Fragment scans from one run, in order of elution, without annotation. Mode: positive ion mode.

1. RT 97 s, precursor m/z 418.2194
# major, over 25%
119.0860 120.0893
# minor, up to 25%
121.0926

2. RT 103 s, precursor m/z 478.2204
# major, over 25%
120.0579
# minor, up to 25%
80.9487 81.0707 82.9457 89.0604 90.9773 119.0861 121.0612 123.1173 146.0733 159.0656 244.8709

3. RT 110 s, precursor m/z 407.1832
# major, over 25%
360.3243 361.3275 407.1841
# minor, up to 25%
80.9486 82.9456 90.9774

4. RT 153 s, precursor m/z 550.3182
# major, over 25%
119.0860
# minor, up to 25%
80.9484 89.0602 90.9774 120.0892 129.0549 133.0652 135.0808 220.9347 237.1642

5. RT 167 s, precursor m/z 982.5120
# major, over 25%
135.0808 191.1071
# minor, up to 25%
69.0343 107.0495 133.0650 147.0806 155.0708 161.0966 173.0967 192.1102 323.1643

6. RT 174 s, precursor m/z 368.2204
# major, over 25%
90.9773 107.9674 250.9389 327.0785
# minor, up to 25%
80.9486 96.9931 197.0605 205.1225 232.9287 285.1396 295.2175 313.1792 324.3263 328.8633

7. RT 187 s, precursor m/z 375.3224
# major, over 25%
90.9774 232.9284 250.9395 342.8914
# minor, up to 25%
80.9486 107.9675 109.1014 240.9102 274.9070 296.8744 312.3264 360.9009 365.9057 370.8747

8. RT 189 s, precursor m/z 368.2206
# major, over 25%
90.9773 107.9673 327.0785
# minor, up to 25%
80.9486 96.9932 109.1017 197.0605 232.9286 250.9387 273.9543 324.3260 328.8636 340.8399

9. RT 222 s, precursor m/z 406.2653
# major, over 25%
360.3242
# minor, up to 25%
90.9772 361.3276 406.2648

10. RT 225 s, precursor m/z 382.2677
# major, over 25%
165.1278 291.2323
# minor, up to 25%
99.0811 109.0653 235.1696 289.2166

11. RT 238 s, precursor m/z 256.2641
# major, over 25%
204.9338 222.9442 232.9285 250.9392 256.2639
# minor, up to 25%
84.9604 102.9708 104.1076 120.9813 176.9388 194.9493 214.9177 227.9499 245.9605

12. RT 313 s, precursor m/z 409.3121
# major, over 25%
80.9486 81.0193 94.0270 250.1782
# minor, up to 25%
89.0603 90.9773 108.0424 136.0737 150.0893 164.1050 178.1204 206.1517 266.1732 362.3305

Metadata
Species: Mus musculus
Mass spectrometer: Q Exactive Plus
Material: cells
Treatment: imidacloprid
Strain: Neuro-2a
Title: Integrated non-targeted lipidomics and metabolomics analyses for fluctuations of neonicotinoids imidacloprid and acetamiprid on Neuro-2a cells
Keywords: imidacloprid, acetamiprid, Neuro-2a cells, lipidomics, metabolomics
